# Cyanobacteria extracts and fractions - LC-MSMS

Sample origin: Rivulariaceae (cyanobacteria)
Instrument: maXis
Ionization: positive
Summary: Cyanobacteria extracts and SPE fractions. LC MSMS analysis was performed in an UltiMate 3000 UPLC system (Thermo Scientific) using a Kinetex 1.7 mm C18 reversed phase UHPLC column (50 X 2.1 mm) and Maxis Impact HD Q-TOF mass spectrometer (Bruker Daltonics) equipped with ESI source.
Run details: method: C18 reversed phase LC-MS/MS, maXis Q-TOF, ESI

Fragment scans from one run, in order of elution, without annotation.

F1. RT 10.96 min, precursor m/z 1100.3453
- Mz 541.119 Int 100
- Mz 542.121 Int 58
- Mz 543.116 Int 34
- Mz 615.140 Int 32
- Mz 467.096 Int 24
- Mz 581.118 Int 22
- Mz 239.081 Int 16
- Mz 616.138 Int 16
- Mz 617.140 Int 15
- Mz 1097.248 Int 15
- Mz 544.119 Int 14
- Mz 299.051 Int 13
- Mz 689.162 Int 12
- Mz 355.060 Int 12
- Mz 655.136 Int 12
- Mz 582.110 Int 10
- Mz 583.112 Int 10
- Mz 1098.234 Int 9
- Mz 468.095 Int 9
- Mz 469.093 Int 9
- Mz 221.067 Int 9
- Mz 545.116 Int 8

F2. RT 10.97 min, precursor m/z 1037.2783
- Mz 355.061 Int 100
- Mz 299.050 Int 93
- Mz 239.079 Int 67
- Mz 359.020 Int 50
- Mz 429.085 Int 42
- Mz 356.061 Int 40
- Mz 281.039 Int 33
- Mz 225.025 Int 31
- Mz 415.033 Int 25
- Mz 167.033 Int 25
- Mz 300.048 Int 23
- Mz 149.018 Int 17
- Mz 221.067 Int 16
- Mz 503.105 Int 16
- Mz 416.032 Int 14
- Mz 240.082 Int 14
- Mz 284.997 Int 14
- Mz 357.063 Int 13
- Mz 344.969 Int 13
- Mz 341.008 Int 13
- Mz 430.081 Int 11
- Mz 431.080 Int 11

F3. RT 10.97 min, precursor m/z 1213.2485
- Mz 1079.271 Int 100
- Mz 1077.270 Int 90
- Mz 1078.271 Int 74
- Mz 1080.271 Int 53
- Mz 1081.270 Int 20
- Mz 1082.271 Int 14
- Mz 541.117 Int 13
- Mz 1083.259 Int 6
- Mz 615.139 Int 6
- Mz 542.118 Int 6
- Mz 134.995 Int 4
- Mz 1079.189 Int 4
- Mz 1213.232 Int 3
- Mz 467.113 Int 3
- Mz 924.134 Int 3
- Mz 543.117 Int 3
- Mz 617.135 Int 3
- Mz 983.079 Int 2
- Mz 616.139 Int 2

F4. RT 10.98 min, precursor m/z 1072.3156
- Mz 355.060 Int 100
- Mz 371.093 Int 43
- Mz 429.083 Int 37
- Mz 356.062 Int 35
- Mz 299.050 Int 35
- Mz 359.020 Int 28
- Mz 357.057 Int 24
- Mz 372.093 Int 19
- Mz 445.115 Int 19
- Mz 430.083 Int 18
- Mz 223.046 Int 16
- Mz 373.087 Int 14
- Mz 284.996 Int 13
- Mz 431.080 Int 11
- Mz 341.011 Int 10
- Mz 300.051 Int 10
- Mz 281.039 Int 9
- Mz 360.021 Int 9
- Mz 415.031 Int 9
- Mz 446.116 Int 8
- Mz 239.079 Int 7
- Mz 225.025 Int 7

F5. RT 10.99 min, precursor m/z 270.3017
- Mz 270.301 Int 100
- Mz 186.201 Int 30
- Mz 226.238 Int 16
- Mz 102.096 Int 9
- Mz 83.052 Int 7
- Mz 184.184 Int 5
- Mz 100.044 Int 5
- Mz 148.995 Int 4
- Mz 85.067 Int 3
- Mz 204.042 Int 3

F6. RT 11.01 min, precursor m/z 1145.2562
- Mz 541.119 Int 100
- Mz 1079.271 Int 81
- Mz 1077.275 Int 76
- Mz 542.120 Int 74
- Mz 1078.269 Int 70
- Mz 581.114 Int 41
- Mz 1080.279 Int 38
- Mz 615.139 Int 35
- Mz 543.117 Int 34
- Mz 467.099 Int 28
- Mz 1081.265 Int 24
- Mz 582.115 Int 23
- Mz 617.139 Int 18
- Mz 1082.267 Int 15
- Mz 689.163 Int 14
- Mz 507.092 Int 13
- Mz 544.120 Int 12
- Mz 583.111 Int 12
- Mz 616.150 Int 12
- Mz 1142.218 Int 12
- Mz 655.137 Int 11
- Mz 656.132 Int 11

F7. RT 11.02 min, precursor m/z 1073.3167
- Mz 355.061 Int 100
- Mz 371.092 Int 46
- Mz 429.083 Int 35
- Mz 299.050 Int 32
- Mz 356.059 Int 27
- Mz 359.018 Int 24
- Mz 372.092 Int 18
- Mz 357.058 Int 18
- Mz 445.114 Int 16
- Mz 284.993 Int 14
- Mz 430.082 Int 12
- Mz 360.019 Int 12
- Mz 223.047 Int 11
- Mz 373.087 Int 9
- Mz 431.081 Int 9
- Mz 341.008 Int 8
- Mz 297.066 Int 8
- Mz 300.053 Int 7
- Mz 281.037 Int 7
- Mz 921.125 Int 7
- Mz 446.117 Int 6
- Mz 541.117 Int 6

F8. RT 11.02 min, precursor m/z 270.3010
- Mz 270.301 Int 100
- Mz 186.200 Int 32
- Mz 226.235 Int 17
- Mz 227.240 Int 6
- Mz 254.227 Int 4
- Mz 83.051 Int 4
- Mz 187.203 Int 4
- Mz 185.188 Int 3
- Mz 185.987 Int 3
- Mz 102.094 Int 3

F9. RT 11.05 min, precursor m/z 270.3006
- Mz 270.302 Int 100
- Mz 186.199 Int 37
- Mz 226.234 Int 36
- Mz 230.126 Int 5
- Mz 83.050 Int 5
- Mz 102.095 Int 4
- Mz 268.250 Int 4

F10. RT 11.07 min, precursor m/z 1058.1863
- Mz 921.128 Int 100
- Mz 923.129 Int 68
- Mz 922.133 Int 64
- Mz 134.994 Int 60
- Mz 924.131 Int 35
- Mz 989.198 Int 32
- Mz 990.200 Int 27
- Mz 991.199 Int 22
- Mz 992.198 Int 18
- Mz 925.130 Int 17
- Mz 285.023 Int 12
- Mz 926.122 Int 8
- Mz 993.206 Int 7
- Mz 136.991 Int 4
- Mz 927.133 Int 4
- Mz 1013.181 Int 3
- Mz 135.995 Int 3
- Mz 809.082 Int 3
- Mz 287.023 Int 3
- Mz 1011.171 Int 2
- Mz 994.201 Int 2

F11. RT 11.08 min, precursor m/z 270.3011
- Mz 270.302 Int 100
- Mz 186.200 Int 38
- Mz 226.235 Int 17
- Mz 187.205 Int 7
- Mz 268.248 Int 4
- Mz 254.234 Int 4
- Mz 134.975 Int 3
- Mz 114.098 Int 3

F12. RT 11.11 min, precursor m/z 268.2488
- Mz 186.201 Int 100
- Mz 226.233 Int 70
- Mz 184.187 Int 13
- Mz 225.213 Int 12
- Mz 95.053 Int 12
- Mz 227.238 Int 11
- Mz 198.210 Int 10

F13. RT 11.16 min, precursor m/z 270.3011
- Mz 270.301 Int 100
- Mz 186.202 Int 19
- Mz 226.234 Int 13
- Mz 184.183 Int 6
- Mz 227.235 Int 5

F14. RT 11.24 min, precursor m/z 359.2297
- Mz 359.231 Int 100
- Mz 158.940 Int 7
- Mz 90.942 Int 6
- Mz 357.210 Int 5

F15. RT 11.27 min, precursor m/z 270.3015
- Mz 270.302 Int 100
- Mz 186.202 Int 24
- Mz 226.234 Int 20
- Mz 268.248 Int 5
- Mz 187.201 Int 5
- Mz 256.246 Int 5
- Mz 114.096 Int 5
- Mz 227.237 Int 4
- Mz 148.064 Int 4
- Mz 69.035 Int 3

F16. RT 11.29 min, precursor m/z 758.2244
- Mz 299.049 Int 100
- Mz 359.020 Int 57
- Mz 281.037 Int 41
- Mz 355.061 Int 38
- Mz 239.078 Int 36
- Mz 415.029 Int 34
- Mz 300.050 Int 31
- Mz 429.081 Int 27
- Mz 167.033 Int 24
- Mz 503.103 Int 23
- Mz 225.025 Int 23
- Mz 149.020 Int 22
- Mz 221.066 Int 19
- Mz 341.007 Int 17
- Mz 416.032 Int 16
- Mz 504.103 Int 15
- Mz 430.082 Int 15
- Mz 360.020 Int 11
- Mz 344.967 Int 11
- Mz 282.039 Int 11
- Mz 301.047 Int 10
- Mz 284.995 Int 10

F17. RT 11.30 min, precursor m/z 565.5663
- Mz 282.266 Int 100
- Mz 310.299 Int 98
- Mz 226.933 Int 25
- Mz 327.327 Int 22
- Mz 311.304 Int 17
- Mz 299.292 Int 17
- Mz 281.281 Int 17
- Mz 283.270 Int 17
- Mz 309.314 Int 15
- Mz 158.939 Int 11
- Mz 300.298 Int 9
- Mz 565.567 Int 7
- Mz 90.942 Int 7
- Mz 328.330 Int 3
- Mz 284.274 Int 3
- Mz 312.305 Int 3
- Mz 563.366 Int 2

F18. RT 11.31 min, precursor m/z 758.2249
- Mz 299.049 Int 100
- Mz 359.019 Int 56
- Mz 239.079 Int 38
- Mz 281.037 Int 36
- Mz 355.059 Int 34
- Mz 415.030 Int 34
- Mz 300.050 Int 31
- Mz 429.083 Int 28
- Mz 149.020 Int 27
- Mz 341.008 Int 24
- Mz 360.019 Int 23
- Mz 167.032 Int 22
- Mz 503.104 Int 22
- Mz 225.025 Int 20
- Mz 356.061 Int 17
- Mz 416.030 Int 16
- Mz 221.066 Int 15
- Mz 344.967 Int 13
- Mz 430.084 Int 13
- Mz 301.046 Int 13
- Mz 361.018 Int 12
- Mz 147.039 Int 10

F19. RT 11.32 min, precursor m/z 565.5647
- Mz 282.265 Int 100
- Mz 310.298 Int 89
- Mz 226.933 Int 33
- Mz 327.326 Int 33
- Mz 299.294 Int 28
- Mz 311.302 Int 21
- Mz 283.268 Int 19
- Mz 309.313 Int 19
- Mz 158.939 Int 17
- Mz 281.283 Int 15
- Mz 565.564 Int 8
- Mz 328.327 Int 5
- Mz 90.945 Int 4
- Mz 300.295 Int 4

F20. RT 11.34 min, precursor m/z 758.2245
- Mz 299.049 Int 100
- Mz 359.020 Int 51
- Mz 355.060 Int 38
- Mz 281.038 Int 37
- Mz 415.030 Int 37
- Mz 239.078 Int 35
- Mz 149.020 Int 30
- Mz 300.050 Int 29
- Mz 429.082 Int 27
- Mz 167.032 Int 25
- Mz 225.025 Int 25
- Mz 341.007 Int 22
- Mz 503.104 Int 21
- Mz 360.020 Int 20
- Mz 221.067 Int 18
- Mz 416.031 Int 15
- Mz 147.040 Int 15
- Mz 504.105 Int 12
- Mz 356.061 Int 12
- Mz 301.046 Int 11
- Mz 344.966 Int 11
- Mz 361.018 Int 11

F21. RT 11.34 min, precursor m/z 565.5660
- Mz 310.299 Int 100
- Mz 282.265 Int 85
- Mz 226.934 Int 43
- Mz 299.294 Int 28
- Mz 158.941 Int 25
- Mz 311.303 Int 23
- Mz 327.327 Int 23
- Mz 309.315 Int 18
- Mz 283.270 Int 16
- Mz 281.282 Int 14
- Mz 90.944 Int 9
- Mz 328.325 Int 7
- Mz 565.566 Int 5
- Mz 300.296 Int 4
- Mz 312.303 Int 4
- Mz 362.922 Int 3
- Mz 563.359 Int 2

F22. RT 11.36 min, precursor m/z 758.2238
- Mz 299.049 Int 100
- Mz 359.019 Int 59
- Mz 281.037 Int 40
- Mz 355.061 Int 38
- Mz 239.079 Int 37
- Mz 415.030 Int 36
- Mz 429.083 Int 33
- Mz 149.020 Int 29
- Mz 300.050 Int 27
- Mz 503.104 Int 26
- Mz 225.025 Int 24
- Mz 167.032 Int 23
- Mz 221.066 Int 20
- Mz 341.007 Int 18
- Mz 360.019 Int 18
- Mz 301.047 Int 15
- Mz 504.104 Int 15
- Mz 416.031 Int 14
- Mz 430.083 Int 13
- Mz 356.061 Int 12
- Mz 147.041 Int 12
- Mz 357.058 Int 11

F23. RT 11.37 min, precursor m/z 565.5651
- Mz 282.264 Int 100
- Mz 310.299 Int 88
- Mz 226.934 Int 85
- Mz 158.940 Int 39
- Mz 299.293 Int 32
- Mz 311.304 Int 23
- Mz 281.282 Int 23
- Mz 283.270 Int 18
- Mz 327.325 Int 17
- Mz 309.313 Int 15
- Mz 90.944 Int 12
- Mz 328.329 Int 9
- Mz 565.562 Int 9
- Mz 312.309 Int 6
- Mz 227.937 Int 6
- Mz 563.370 Int 6
- Mz 362.911 Int 3
- Mz 292.952 Int 3
- Mz 158.976 Int 2
- Mz 159.941 Int 2

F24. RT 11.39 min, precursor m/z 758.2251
- Mz 299.050 Int 100
- Mz 359.020 Int 53
- Mz 281.037 Int 38
- Mz 355.060 Int 32
- Mz 429.082 Int 30
- Mz 415.030 Int 30
- Mz 239.078 Int 29
- Mz 300.050 Int 27
- Mz 149.020 Int 26
- Mz 225.024 Int 21
- Mz 167.032 Int 21
- Mz 503.104 Int 21
- Mz 221.066 Int 18
- Mz 341.007 Int 16
- Mz 360.020 Int 15
- Mz 430.083 Int 14
- Mz 301.047 Int 14
- Mz 416.030 Int 14
- Mz 356.062 Int 12
- Mz 504.104 Int 11
- Mz 344.966 Int 10
- Mz 282.038 Int 10

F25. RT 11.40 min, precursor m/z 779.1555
- Mz 779.154 Int 100
- Mz 226.932 Int 16
- Mz 642.579 Int 13
- Mz 643.592 Int 10
- Mz 459.170 Int 8
- Mz 468.093 Int 6
- Mz 579.366 Int 6
- Mz 158.938 Int 5
- Mz 423.157 Int 5

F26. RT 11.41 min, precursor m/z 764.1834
- Mz 764.182 Int 100
- Mz 299.049 Int 56
- Mz 300.050 Int 43
- Mz 301.048 Int 42
- Mz 361.018 Int 33
- Mz 432.083 Int 28
- Mz 302.048 Int 27
- Mz 417.026 Int 25
- Mz 149.020 Int 24
- Mz 283.036 Int 24
- Mz 431.080 Int 22
- Mz 360.018 Int 21
- Mz 362.016 Int 18
- Mz 418.026 Int 18
- Mz 239.079 Int 17
- Mz 240.077 Int 17
- Mz 505.100 Int 17
- Mz 167.033 Int 17
- Mz 281.037 Int 16
- Mz 359.020 Int 16
- Mz 357.057 Int 15
- Mz 343.006 Int 15

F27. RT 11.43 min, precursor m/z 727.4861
- Mz 727.485 Int 100
- Mz 685.439 Int 16
- Mz 725.470 Int 6
- Mz 686.443 Int 4
- Mz 588.553 Int 3
- Mz 226.935 Int 3
- Mz 142.912 Int 2

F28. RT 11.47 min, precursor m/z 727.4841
- Mz 727.484 Int 100
- Mz 685.439 Int 10
- Mz 725.458 Int 4
- Mz 686.446 Int 3
- Mz 588.556 Int 2
- Mz 587.550 Int 1
- Mz 226.936 Int 1
- Mz 725.396 Int 1
- Mz 275.001 Int 1

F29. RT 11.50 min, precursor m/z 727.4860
- Mz 727.486 Int 100
- Mz 685.433 Int 6
- Mz 686.439 Int 3
- Mz 725.467 Int 3
- Mz 687.458 Int 1
- Mz 588.560 Int 1
- Mz 557.275 Int 1
- Mz 541.128 Int 1
- Mz 643.744 Int 1

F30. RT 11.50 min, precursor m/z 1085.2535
- Mz 1017.266 Int 100
- Mz 1018.266 Int 99
- Mz 1019.266 Int 82
- Mz 521.106 Int 55
- Mz 541.119 Int 45
- Mz 1020.266 Int 44
- Mz 542.120 Int 23
- Mz 1021.265 Int 22
- Mz 522.104 Int 22
- Mz 447.085 Int 20
- Mz 615.141 Int 16
- Mz 543.119 Int 16
- Mz 467.094 Int 15
- Mz 595.129 Int 15
- Mz 523.106 Int 15
- Mz 1022.264 Int 8
- Mz 448.087 Int 8
- Mz 596.125 Int 8
- Mz 617.137 Int 8
- Mz 469.099 Int 7
- Mz 544.120 Int 6
- Mz 616.142 Int 5

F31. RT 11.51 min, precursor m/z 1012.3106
- Mz 355.060 Int 100
- Mz 237.062 Int 61
- Mz 371.091 Int 41
- Mz 429.082 Int 38
- Mz 299.049 Int 38
- Mz 356.060 Int 33
- Mz 359.020 Int 32
- Mz 445.114 Int 18
- Mz 357.058 Int 17
- Mz 430.081 Int 16
- Mz 372.094 Int 15
- Mz 284.995 Int 12
- Mz 360.020 Int 12
- Mz 446.114 Int 11
- Mz 223.045 Int 11
- Mz 503.104 Int 10
- Mz 373.086 Int 10
- Mz 281.037 Int 9
- Mz 238.063 Int 9
- Mz 239.078 Int 9
- Mz 341.008 Int 9
- Mz 300.050 Int 8

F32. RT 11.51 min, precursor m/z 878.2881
- Mz 237.062 Int 100
- Mz 238.064 Int 26
- Mz 239.061 Int 11
- Mz 311.086 Int 5
- Mz 181.052 Int 2

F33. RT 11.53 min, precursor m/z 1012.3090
- Mz 355.060 Int 100
- Mz 237.062 Int 61
- Mz 371.091 Int 40
- Mz 429.082 Int 37
- Mz 359.019 Int 32
- Mz 356.061 Int 31
- Mz 299.048 Int 31
- Mz 357.058 Int 19
- Mz 238.063 Int 15
- Mz 445.114 Int 15
- Mz 372.094 Int 14
- Mz 284.995 Int 14
- Mz 223.045 Int 13
- Mz 281.037 Int 12
- Mz 430.084 Int 12
- Mz 341.008 Int 11
- Mz 300.049 Int 10
- Mz 431.080 Int 10
- Mz 373.083 Int 10
- Mz 239.077 Int 9
- Mz 360.020 Int 9
- Mz 503.105 Int 8

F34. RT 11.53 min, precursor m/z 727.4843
- Mz 727.484 Int 100
- Mz 685.436 Int 4
- Mz 686.438 Int 2
- Mz 725.471 Int 2
- Mz 725.654 Int 1
- Mz 725.613 Int 1
- Mz 642.379 Int 1
- Mz 291.121 Int 1

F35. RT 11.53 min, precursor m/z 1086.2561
- Mz 1017.265 Int 100
- Mz 1018.267 Int 90
- Mz 1019.264 Int 74
- Mz 1020.265 Int 52
- Mz 541.118 Int 49
- Mz 521.108 Int 44
- Mz 1021.260 Int 27
- Mz 522.106 Int 21
- Mz 542.118 Int 20
- Mz 447.086 Int 18
- Mz 467.096 Int 17
- Mz 615.139 Int 16
- Mz 595.128 Int 15
- Mz 543.118 Int 13
- Mz 523.107 Int 12
- Mz 616.139 Int 11
- Mz 596.132 Int 9
- Mz 1022.268 Int 8
- Mz 468.096 Int 7
- Mz 617.137 Int 7
- Mz 373.064 Int 6
- Mz 544.117 Int 6

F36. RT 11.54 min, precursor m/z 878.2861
- Mz 237.062 Int 100
- Mz 238.064 Int 22
- Mz 239.060 Int 10
- Mz 311.087 Int 9
- Mz 181.050 Int 3
- Mz 240.061 Int 2
- Mz 163.036 Int 2

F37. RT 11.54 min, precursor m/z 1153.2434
- Mz 1017.266 Int 100
- Mz 1018.267 Int 95
- Mz 1019.264 Int 82
- Mz 1020.264 Int 45
- Mz 1021.258 Int 18
- Mz 1022.261 Int 7
- Mz 1023.262 Int 2
- Mz 1153.255 Int 2

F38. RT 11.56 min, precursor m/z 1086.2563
- Mz 1017.267 Int 100
- Mz 1018.267 Int 93
- Mz 1019.266 Int 85
- Mz 541.117 Int 54
- Mz 521.107 Int 51
- Mz 1020.266 Int 47
- Mz 1021.267 Int 28
- Mz 542.120 Int 21
- Mz 522.107 Int 19
- Mz 595.125 Int 19
- Mz 447.085 Int 17
- Mz 467.096 Int 17
- Mz 615.139 Int 16
- Mz 543.117 Int 16
- Mz 523.105 Int 12
- Mz 616.140 Int 10
- Mz 596.128 Int 10
- Mz 1022.266 Int 9
- Mz 617.140 Int 8
- Mz 469.097 Int 7
- Mz 448.088 Int 6
- Mz 373.064 Int 5

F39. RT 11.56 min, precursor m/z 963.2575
- Mz 299.048 Int 100
- Mz 359.019 Int 81
- Mz 355.060 Int 75
- Mz 239.078 Int 69
- Mz 429.082 Int 41
- Mz 225.026 Int 40
- Mz 281.037 Int 37
- Mz 300.051 Int 32
- Mz 167.032 Int 30
- Mz 415.031 Int 30
- Mz 221.067 Int 28
- Mz 149.020 Int 25
- Mz 356.061 Int 24
- Mz 361.017 Int 23
- Mz 341.009 Int 22
- Mz 360.018 Int 21
- Mz 301.047 Int 20
- Mz 416.029 Int 19
- Mz 430.081 Int 16
- Mz 284.997 Int 15
- Mz 344.967 Int 15
- Mz 357.057 Int 14

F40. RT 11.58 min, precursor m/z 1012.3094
- Mz 355.060 Int 100
- Mz 237.063 Int 69
- Mz 371.092 Int 44
- Mz 299.050 Int 39
- Mz 356.061 Int 38
- Mz 429.083 Int 37
- Mz 359.018 Int 34
- Mz 357.060 Int 21
- Mz 238.064 Int 17
- Mz 430.084 Int 16
- Mz 372.094 Int 15
- Mz 445.115 Int 14
- Mz 281.037 Int 14
- Mz 284.997 Int 13
- Mz 341.009 Int 12
- Mz 360.019 Int 12
- Mz 431.081 Int 11
- Mz 373.084 Int 10
- Mz 223.046 Int 10
- Mz 300.051 Int 9
- Mz 503.104 Int 9
- Mz 239.075 Int 8

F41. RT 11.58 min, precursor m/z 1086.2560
- Mz 1017.268 Int 100
- Mz 1018.267 Int 87
- Mz 1019.266 Int 79
- Mz 1020.267 Int 42
- Mz 541.120 Int 42
- Mz 521.108 Int 42
- Mz 542.119 Int 22
- Mz 1021.264 Int 21
- Mz 522.108 Int 18
- Mz 615.139 Int 16
- Mz 447.087 Int 16
- Mz 467.098 Int 14
- Mz 543.119 Int 13
- Mz 595.128 Int 12
- Mz 523.106 Int 12
- Mz 616.139 Int 9
- Mz 1022.264 Int 8
- Mz 448.086 Int 7
- Mz 617.140 Int 7
- Mz 468.102 Int 5
- Mz 596.129 Int 5
- Mz 544.117 Int 5

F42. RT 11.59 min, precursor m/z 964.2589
- Mz 299.049 Int 100
- Mz 355.060 Int 70
- Mz 359.019 Int 63
- Mz 239.078 Int 60
- Mz 281.038 Int 41
- Mz 415.031 Int 39
- Mz 429.083 Int 38
- Mz 225.025 Int 35
- Mz 341.009 Int 29
- Mz 149.019 Int 28
- Mz 221.067 Int 28
- Mz 167.033 Int 26
- Mz 300.049 Int 24
- Mz 356.060 Int 21
- Mz 360.018 Int 20
- Mz 301.046 Int 17
- Mz 430.082 Int 16
- Mz 361.017 Int 15
- Mz 284.998 Int 15
- Mz 357.058 Int 13
- Mz 416.031 Int 13
- Mz 431.083 Int 13

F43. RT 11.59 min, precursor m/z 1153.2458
- Mz 1017.267 Int 100
- Mz 1018.270 Int 95
- Mz 1019.267 Int 79
- Mz 1020.263 Int 40
- Mz 1021.269 Int 18
- Mz 1022.261 Int 8
- Mz 1151.289 Int 3
- Mz 356.056 Int 3
- Mz 541.116 Int 3
- Mz 355.056 Int 2
- Mz 1023.266 Int 2

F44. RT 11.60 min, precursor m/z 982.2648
- Mz 355.061 Int 100
- Mz 371.094 Int 50
- Mz 299.049 Int 36
- Mz 356.064 Int 36
- Mz 429.084 Int 31
- Mz 359.019 Int 24
- Mz 445.111 Int 20
- Mz 372.094 Int 20
- Mz 357.057 Int 16
- Mz 223.046 Int 16
- Mz 284.994 Int 13
- Mz 341.005 Int 10
- Mz 430.087 Int 10
- Mz 360.019 Int 10
- Mz 373.082 Int 8
- Mz 446.115 Int 8
- Mz 361.018 Int 7
- Mz 281.036 Int 7
- Mz 167.033 Int 7
- Mz 431.082 Int 7
- Mz 300.053 Int 7
- Mz 225.025 Int 7

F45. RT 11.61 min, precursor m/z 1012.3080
- Mz 355.060 Int 100
- Mz 237.062 Int 63
- Mz 371.092 Int 42
- Mz 429.083 Int 37
- Mz 359.019 Int 35
- Mz 299.050 Int 35
- Mz 356.061 Int 34
- Mz 357.059 Int 19
- Mz 372.093 Int 18
- Mz 430.084 Int 17
- Mz 238.063 Int 14
- Mz 284.996 Int 14
- Mz 445.114 Int 13
- Mz 341.007 Int 12
- Mz 360.021 Int 12
- Mz 223.046 Int 11
- Mz 281.037 Int 10
- Mz 503.103 Int 10
- Mz 239.073 Int 10
- Mz 361.018 Int 9
- Mz 431.082 Int 9
- Mz 300.050 Int 9

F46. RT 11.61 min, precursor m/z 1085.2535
- Mz 1017.267 Int 100
- Mz 1018.267 Int 88
- Mz 1019.265 Int 79
- Mz 1020.264 Int 48
- Mz 541.118 Int 44
- Mz 521.106 Int 43
- Mz 447.084 Int 21
- Mz 542.120 Int 21
- Mz 522.107 Int 20
- Mz 1021.264 Int 20
- Mz 615.141 Int 17
- Mz 523.104 Int 13
- Mz 467.098 Int 13
- Mz 543.116 Int 12
- Mz 595.129 Int 12
- Mz 616.139 Int 9
- Mz 448.084 Int 8
- Mz 1022.265 Int 7
- Mz 596.127 Int 7
- Mz 468.103 Int 6
- Mz 373.066 Int 6
- Mz 544.119 Int 6

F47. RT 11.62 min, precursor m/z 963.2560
- Mz 299.049 Int 100
- Mz 359.019 Int 73
- Mz 355.059 Int 72
- Mz 239.079 Int 58
- Mz 429.081 Int 57
- Mz 225.024 Int 42
- Mz 281.038 Int 34
- Mz 415.029 Int 31
- Mz 300.050 Int 29
- Mz 149.019 Int 28
- Mz 341.010 Int 27
- Mz 167.032 Int 27
- Mz 221.066 Int 25
- Mz 356.060 Int 22
- Mz 430.084 Int 21
- Mz 360.018 Int 19
- Mz 503.103 Int 17
- Mz 361.018 Int 16
- Mz 357.057 Int 16
- Mz 301.047 Int 15
- Mz 284.997 Int 14
- Mz 431.081 Int 11

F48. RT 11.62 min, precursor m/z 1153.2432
- Mz 1017.266 Int 100
- Mz 1018.266 Int 94
- Mz 1019.264 Int 86
- Mz 1020.265 Int 43
- Mz 1021.261 Int 17
- Mz 355.058 Int 8
- Mz 1022.261 Int 8
- Mz 1151.281 Int 6
- Mz 372.090 Int 4
- Mz 357.057 Int 4
- Mz 356.059 Int 3
- Mz 359.061 Int 3
- Mz 299.043 Int 3
- Mz 1023.264 Int 3
- Mz 359.017 Int 3
- Mz 373.082 Int 3
- Mz 521.113 Int 2
- Mz 239.080 Int 2
- Mz 223.047 Int 2
- Mz 431.086 Int 2
- Mz 595.130 Int 2

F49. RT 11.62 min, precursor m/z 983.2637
- Mz 355.060 Int 100
- Mz 371.093 Int 45
- Mz 356.061 Int 39
- Mz 299.048 Int 34
- Mz 359.020 Int 31
- Mz 429.083 Int 28
- Mz 357.058 Int 20
- Mz 223.045 Int 19
- Mz 372.094 Int 19
- Mz 445.115 Int 16
- Mz 281.037 Int 14
- Mz 297.071 Int 12
- Mz 284.996 Int 12
- Mz 430.083 Int 11
- Mz 373.088 Int 10
- Mz 225.026 Int 9
- Mz 300.049 Int 9
- Mz 360.015 Int 9
- Mz 341.006 Int 9
- Mz 431.080 Int 8
- Mz 361.016 Int 6
- Mz 415.031 Int 5

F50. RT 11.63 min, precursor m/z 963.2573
- Mz 299.049 Int 100
- Mz 355.060 Int 86
- Mz 359.020 Int 71
- Mz 239.079 Int 67
- Mz 429.082 Int 47
- Mz 281.038 Int 38
- Mz 167.032 Int 32
- Mz 300.050 Int 30
- Mz 225.025 Int 30
- Mz 356.062 Int 29
- Mz 221.066 Int 28
- Mz 149.020 Int 28
- Mz 415.030 Int 27
- Mz 360.020 Int 26
- Mz 430.083 Int 22
- Mz 341.008 Int 21
- Mz 503.105 Int 21
- Mz 357.058 Int 15
- Mz 361.018 Int 15
- Mz 284.995 Int 15
- Mz 431.080 Int 14
- Mz 301.048 Int 13

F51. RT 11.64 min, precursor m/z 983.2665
- Mz 355.060 Int 100
- Mz 371.092 Int 45
- Mz 299.048 Int 33
- Mz 356.061 Int 31
- Mz 429.081 Int 28
- Mz 359.016 Int 27
- Mz 372.092 Int 20
- Mz 223.045 Int 15
- Mz 357.059 Int 15
- Mz 445.115 Int 14
- Mz 430.082 Int 13
- Mz 281.037 Int 12
- Mz 373.088 Int 11
- Mz 300.051 Int 11
- Mz 284.995 Int 10
- Mz 297.071 Int 9
- Mz 360.020 Int 9
- Mz 341.008 Int 8
- Mz 431.081 Int 8
- Mz 447.111 Int 7
- Mz 446.118 Int 7
- Mz 225.025 Int 6

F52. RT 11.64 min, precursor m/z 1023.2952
- Mz 299.049 Int 100
- Mz 355.060 Int 97
- Mz 239.078 Int 71
- Mz 429.081 Int 60
- Mz 359.020 Int 52
- Mz 356.061 Int 48
- Mz 503.105 Int 27
- Mz 281.040 Int 24
- Mz 300.051 Int 22
- Mz 149.019 Int 21
- Mz 415.031 Int 21
- Mz 225.025 Int 20
- Mz 357.059 Int 20
- Mz 430.080 Int 20
- Mz 221.066 Int 20
- Mz 431.080 Int 17
- Mz 361.018 Int 16
- Mz 360.018 Int 16
- Mz 167.032 Int 16
- Mz 504.104 Int 15
- Mz 505.101 Int 12
- Mz 222.068 Int 11

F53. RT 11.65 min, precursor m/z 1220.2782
- Mz 541.120 Int 100
- Mz 1153.290 Int 72
- Mz 1151.292 Int 71
- Mz 1152.288 Int 63
- Mz 542.120 Int 48
- Mz 1154.291 Int 38
- Mz 615.138 Int 36
- Mz 655.134 Int 36
- Mz 467.100 Int 35
- Mz 543.116 Int 28
- Mz 616.139 Int 24
- Mz 1155.294 Int 22
- Mz 656.130 Int 18
- Mz 617.135 Int 14
- Mz 581.110 Int 13
- Mz 1156.293 Int 13
- Mz 544.120 Int 11
- Mz 658.131 Int 9
- Mz 729.149 Int 9
- Mz 469.096 Int 9
- Mz 468.094 Int 8
- Mz 657.129 Int 8

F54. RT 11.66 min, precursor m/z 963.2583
- Mz 299.050 Int 100
- Mz 355.060 Int 83
- Mz 359.019 Int 70
- Mz 239.078 Int 62
- Mz 429.083 Int 46
- Mz 281.037 Int 36
- Mz 225.025 Int 35
- Mz 415.030 Int 33
- Mz 149.020 Int 33
- Mz 221.066 Int 30
- Mz 300.050 Int 27
- Mz 356.061 Int 26
- Mz 167.032 Int 25
- Mz 430.084 Int 22
- Mz 341.009 Int 21
- Mz 360.020 Int 20
- Mz 503.104 Int 19
- Mz 357.060 Int 17
- Mz 284.996 Int 16
- Mz 240.078 Int 15
- Mz 301.046 Int 15
- Mz 361.018 Int 14

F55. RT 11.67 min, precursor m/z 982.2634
- Mz 355.062 Int 100
- Mz 371.092 Int 54
- Mz 299.050 Int 39
- Mz 356.061 Int 35
- Mz 359.018 Int 31
- Mz 429.085 Int 30
- Mz 223.046 Int 22
- Mz 372.093 Int 21
- Mz 445.111 Int 20
- Mz 357.061 Int 17
- Mz 446.114 Int 14
- Mz 373.085 Int 13
- Mz 281.036 Int 13
- Mz 297.070 Int 13
- Mz 284.998 Int 12
- Mz 360.019 Int 12
- Mz 300.050 Int 10
- Mz 341.006 Int 9
- Mz 430.081 Int 9
- Mz 431.084 Int 7
- Mz 301.046 Int 6
- Mz 225.027 Int 6

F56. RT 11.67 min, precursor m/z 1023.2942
- Mz 355.061 Int 100
- Mz 429.081 Int 65
- Mz 299.048 Int 65
- Mz 239.078 Int 58
- Mz 359.020 Int 53
- Mz 281.037 Int 40
- Mz 415.032 Int 30
- Mz 167.032 Int 28
- Mz 221.065 Int 27
- Mz 356.060 Int 25
- Mz 430.080 Int 22
- Mz 284.996 Int 21
- Mz 503.098 Int 21
- Mz 300.051 Int 20
- Mz 357.057 Int 20
- Mz 225.025 Int 19
- Mz 431.076 Int 19
- Mz 240.082 Int 18
- Mz 360.022 Int 15
- Mz 417.031 Int 15
- Mz 295.093 Int 12
- Mz 301.046 Int 12

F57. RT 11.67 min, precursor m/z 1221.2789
- Mz 541.118 Int 100
- Mz 1152.291 Int 78
- Mz 1153.291 Int 74
- Mz 1151.292 Int 59
- Mz 542.121 Int 51
- Mz 543.115 Int 45
- Mz 1154.292 Int 44
- Mz 467.097 Int 33
- Mz 615.139 Int 33
- Mz 655.133 Int 28
- Mz 1155.290 Int 26
- Mz 656.133 Int 24
- Mz 616.138 Int 19
- Mz 730.154 Int 16
- Mz 468.098 Int 15
- Mz 617.135 Int 13
- Mz 1156.281 Int 12
- Mz 657.128 Int 11
- Mz 729.152 Int 11
- Mz 544.116 Int 11
- Mz 469.094 Int 10
- Mz 581.113 Int 8

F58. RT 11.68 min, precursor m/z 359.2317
- Mz 359.229 Int 100

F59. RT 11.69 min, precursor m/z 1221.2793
- Mz 541.118 Int 100
- Mz 1151.289 Int 68
- Mz 1152.293 Int 61
- Mz 1153.293 Int 59
- Mz 543.121 Int 39
- Mz 542.119 Int 36
- Mz 615.142 Int 32
- Mz 1154.289 Int 32
- Mz 467.098 Int 30
- Mz 1155.287 Int 23
- Mz 655.133 Int 23
- Mz 616.137 Int 17
- Mz 468.099 Int 16
- Mz 656.138 Int 14
- Mz 1156.290 Int 14
- Mz 617.138 Int 13
- Mz 657.131 Int 12
- Mz 544.111 Int 11
- Mz 469.102 Int 8
- Mz 581.116 Int 8
- Mz 729.150 Int 8
- Mz 730.152 Int 7

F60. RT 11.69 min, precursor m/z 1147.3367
- Mz 355.061 Int 100
- Mz 371.093 Int 49
- Mz 429.083 Int 43
- Mz 356.061 Int 36
- Mz 359.020 Int 34
- Mz 299.049 Int 28
- Mz 445.115 Int 18
- Mz 357.059 Int 17
- Mz 372.093 Int 17
- Mz 430.085 Int 16
- Mz 284.998 Int 14
- Mz 223.045 Int 14
- Mz 373.092 Int 12
- Mz 360.019 Int 11
- Mz 446.115 Int 8
- Mz 297.071 Int 8
- Mz 341.009 Int 7
- Mz 300.049 Int 7
- Mz 447.109 Int 7
- Mz 225.023 Int 6
- Mz 431.082 Int 6
- Mz 281.038 Int 6
